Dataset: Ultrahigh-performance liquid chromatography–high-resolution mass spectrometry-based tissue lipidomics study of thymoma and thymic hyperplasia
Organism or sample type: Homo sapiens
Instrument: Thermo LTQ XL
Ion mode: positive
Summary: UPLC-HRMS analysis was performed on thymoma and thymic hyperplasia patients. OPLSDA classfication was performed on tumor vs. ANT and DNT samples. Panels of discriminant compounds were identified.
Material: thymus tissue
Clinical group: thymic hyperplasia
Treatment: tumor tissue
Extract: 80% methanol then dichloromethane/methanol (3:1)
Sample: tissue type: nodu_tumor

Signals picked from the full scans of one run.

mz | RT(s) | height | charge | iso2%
882.732 | 913 | 9.4e3 | 1 | -
924.785 | 913 | 6.7e3 | - | -
881.716 | 913 | 6.6e3 | - | -
883.698 | 913 | 6.3e3 | - | -
237.112 | 913 | 5.2e3 | - | -
821.704 | 913 | 4.7e3 | - | -
406.318 | 913 | 4.6e3 | - | -
642.602 | 914 | 2.8e4 | 1 | -
647.557 | 914 | 2.1e4 | - | -
918.738 | 914 | 1.8e4 | - | -
925.687 | 914 | 1.5e4 | - | -
225.149 | 914 | 1.4e4 | - | -
685.615 | 914 | 1.3e4 | - | -
384.327 | 914 | 1.1e4 | - | -
1030.897 | 914 | 5.9e3 | - | -
100.112 | 914 | 5.2e3 | - | -
812.653 | 915 | 1.3e4 | - | -
608.633 | 915 | 8.9e3 | 1 | -
265.196 | 915 | 4.6e3 | - | -
187.047 | 915 | 4.5e3 | - | -
861.735 | 916 | 8.7e3 | - | -
172.152 | 916 | 8.2e3 | - | -
849.291 | 916 | 6.3e3 | - | -
384.380 | 916 | 5.3e3 | - | -
116.107 | 916 | 4.7e3 | - | -
910.716 | 917 | 1.6e4 | - | -
338.328 | 917 | 1.0e4 | - | -
384.322 | 917 | 9.5e3 | - | -
808.702 | 917 | 7.2e3 | - | -
663.531 | 917 | 7.1e3 | - | -
858.719 | 917 | 6.8e3 | - | -
384.313 | 917 | 6.1e3 | - | -
679.706 | 917 | 5.0e3 | - | -
773.271 | 917 | 4.8e3 | - | -
114.066 | 918 | 3.2e4 | - | -
684.612 | 918 | 2.8e4 | - | -
891.702 | 918 | 1.2e4 | - | -
813.656 | 918 | 9.9e3 | - | -
940.793 | 918 | 8.5e3 | - | -
128.070 | 918 | 8.5e3 | - | -
936.812 | 918 | 6.7e3 | - | -
656.630 | 918 | 6.2e3 | - | -
924.787 | 918 | 5.8e3 | - | -
620.529 | 918 | 5.6e3 | - | -
136.061 | 918 | 5.0e3 | - | -
190.106 | 918 | 4.7e3 | - | -
846.291 | 919 | 1.8e4 | 1 | 54
715.583 | 919 | 1.0e4 | - | -
359.371 | 919 | 9.4e3 | - | -
768.670 | 919 | 8.0e3 | - | -
951.728 | 919 | 4.4e3 | - | -
886.748 | 920 | 4.5e4 | 1 | -
912.762 | 920 | 3.1e4 | 1 | -
384.338 | 920 | 2.4e4 | - | -
958.805 | 920 | 1.3e4 | - | -
111.091 | 920 | 8.3e3 | - | -
846.693 | 920 | 7.9e3 | - | -
834.716 | 920 | 6.5e3 | - | -
193.974 | 920 | 5.3e3 | - | -
194.118 | 920 | 4.9e3 | - | -
151.096 | 920 | 4.6e3 | - | -
205.075 | 921 | 2.3e4 | - | -
762.659 | 921 | 1.9e4 | - | -
741.599 | 921 | 6.7e3 | - | -
764.675 | 921 | 6.7e3 | 1 | -
907.678 | 921 | 5.4e3 | - | -
757.572 | 921 | 4.9e3 | - | -
186.149 | 921 | 4.9e3 | - | -
123.091 | 921 | 4.6e3 | - | -
736.644 | 922 | 4.7e4 | 1 | -
632.634 | 922 | 1.1e4 | 1 | -
872.709 | 922 | 9.3e3 | 1 | -
941.799 | 922 | 6.1e3 | - | -
933.694 | 922 | 4.9e3 | - | -
256.175 | 922 | 4.4e3 | - | -
898.727 | 922 | 4.4e3 | - | -
917.718 | 923 | 1.0e4 | - | -
1055.964 | 923 | 8.3e3 | 1 | -
981.275 | 923 | 7.3e3 | 1 | -
429.392 | 923 | 6.5e3 | - | -
892.706 | 923 | 6.0e3 | - | -
810.681 | 923 | 4.8e3 | - | -
384.394 | 923 | 4.8e3 | - | -
843.730 | 924 | 3.4e4 | 1 | 15
672.625 | 924 | 3.1e4 | 1 | -
200.017 | 924 | 1.2e4 | - | -
895.748 | 924 | 8.7e3 | - | -
695.701 | 924 | 5.7e3 | - | -
922.748 | 924 | 5.5e3 | - | -
384.316 | 924 | 4.6e3 | - | -
384.335 | 925 | 2.6e4 | - | -
614.570 | 925 | 1.9e4 | - | -
788.674 | 925 | 1.8e4 | - | -
763.663 | 925 | 1.0e4 | - | -
273.494 | 925 | 6.7e3 | - | -
980.277 | 925 | 6.5e3 | - | -
868.706 | 925 | 6.1e3 | - | -
1144.345 | 925 | 6.1e3 | 1 | -
429.420 | 925 | 5.6e3 | - | -
174.128 | 925 | 5.4e3 | - | -
945.758 | 926 | 8.7e3 | - | -
676.660 | 926 | 6.8e3 | - | -
1146.344 | 926 | 6.8e3 | 1 | -
806.685 | 926 | 6.0e3 | - | -
139.050 | 926 | 4.6e3 | - | -
841.691 | 926 | 4.5e3 | - | -
114.055 | 926 | 4.4e3 | - | -
268.076 | 927 | 9.5e3 | - | -
681.489 | 927 | 8.0e3 | - | -
830.662 | 928 | 1.4e4 | 1 | -
927.704 | 928 | 1.1e4 | 1 | -
950.802 | 928 | 1.1e4 | 1 | -
880.759 | 928 | 9.9e3 | - | -
939.762 | 928 | 7.9e3 | - | -
1047.797 | 928 | 4.4e3 | - | -
932.790 | 929 | 5.6e4 | - | -
385.363 | 929 | 7.0e3 | - | -
429.490 | 929 | 6.7e3 | - | -
837.736 | 929 | 6.7e3 | - | -
847.302 | 929 | 6.4e3 | - | -
296.258 | 929 | 5.0e3 | - | -
846.620 | 929 | 4.5e3 | - | -
934.806 | 930 | 2.5e4 | 1 | -
814.690 | 930 | 1.5e4 | - | -
146.081 | 930 | 1.0e4 | - | -
455.419 | 930 | 7.2e3 | - | -
812.698 | 930 | 4.7e3 | - | -
885.715 | 930 | 4.7e3 | - | -
198.148 | 931 | 1.5e4 | - | -
953.718 | 931 | 9.0e3 | 1 | -
172.133 | 931 | 7.0e3 | - | -
937.745 | 931 | 1.4e4 | - | -
836.733 | 931 | 1.0e4 | - | -
328.284 | 931 | 4.6e3 | - | -
908.791 | 932 | 1.3e4 | - | -
892.784 | 932 | 1.3e4 | - | -
123.091 | 932 | 5.1e3 | - | -
914.779 | 933 | 4.0e4 | - | -
867.704 | 933 | 1.2e4 | - | -
426.320 | 933 | 4.9e3 | - | -
652.661 | 933 | 4.5e3 | - | -
862.748 | 934 | 2.9e4 | - | -
919.739 | 934 | 1.6e4 | - | -
894.721 | 934 | 1.4e4 | - | -
664.659 | 934 | 6.3e3 | - | -
874.652 | 934 | 5.2e3 | - | -
750.659 | 934 | 4.9e3 | - | -
100.112 | 935 | 6.0e3 | - | -
822.717 | 935 | 5.4e3 | - | -
630.752 | 935 | 5.0e3 | - | -
699.595 | 936 | 5.1e3 | - | -
889.767 | 937 | 4.2e4 | - | -
915.782 | 937 | 2.4e4 | - | -
960.822 | 937 | 1.1e4 | - | -
406.339 | 937 | 7.2e3 | - | -
406.343 | 937 | 5.9e3 | - | -
430.416 | 937 | 5.6e3 | - | -
648.561 | 938 | 8.1e3 | - | -
920.735 | 938 | 7.8e3 | - | -
104.070 | 939 | 2.1e4 | - | -
942.810 | 939 | 1.1e4 | 1 | -
116.107 | 939 | 7.1e3 | - | -
133.105 | 939 | 6.0e3 | - | -
220.040 | 939 | 5.1e3 | - | -
892.738 | 940 | 3.2e4 | 1 | -
384.336 | 940 | 2.8e4 | 1 | -
863.752 | 940 | 1.9e4 | - | -
135.003 | 940 | 1.1e4 | - | -
200.019 | 940 | 1.0e4 | - | -
871.736 | 940 | 8.6e3 | 1 | -
908.797 | 940 | 8.2e3 | - | -
114.091 | 940 | 7.7e3 | - | -
486.470 | 940 | 6.9e3 | - | -
966.351 | 940 | 6.4e3 | - | -
471.451 | 940 | 6.4e3 | - | -
876.765 | 940 | 6.1e3 | - | -
385.365 | 940 | 5.9e3 | - | -
897.693 | 940 | 5.5e3 | 1 | -
406.317 | 940 | 5.3e3 | - | -
174.113 | 940 | 4.5e3 | - | -
920.310 | 941 | 4.3e4 | 1 | 50
893.720 | 941 | 2.0e4 | - | -
384.366 | 941 | 1.3e4 | - | -
866.722 | 941 | 9.9e3 | - | -
121.120 | 941 | 9.4e3 | - | -
840.706 | 941 | 8.7e3 | 1 | -
909.793 | 941 | 7.7e3 | - | -
910.696 | 941 | 7.5e3 | - | -
832.713 | 941 | 5.7e3 | - | -
624.627 | 941 | 4.6e3 | - | -
739.662 | 942 | 1.8e4 | 1 | -
713.647 | 942 | 9.7e3 | - | -
858.730 | 942 | 5.7e3 | - | -
800.059 | 942 | 5.6e3 | - | -
158.117 | 942 | 5.4e3 | - | -
158.081 | 943 | 9.5e3 | - | -
808.701 | 943 | 5.2e3 | 1 | -
916.795 | 944 | 5.4e4 | - | -
384.336 | 944 | 2.5e4 | - | -
1054.297 | 944 | 1.3e4 | 1 | 107
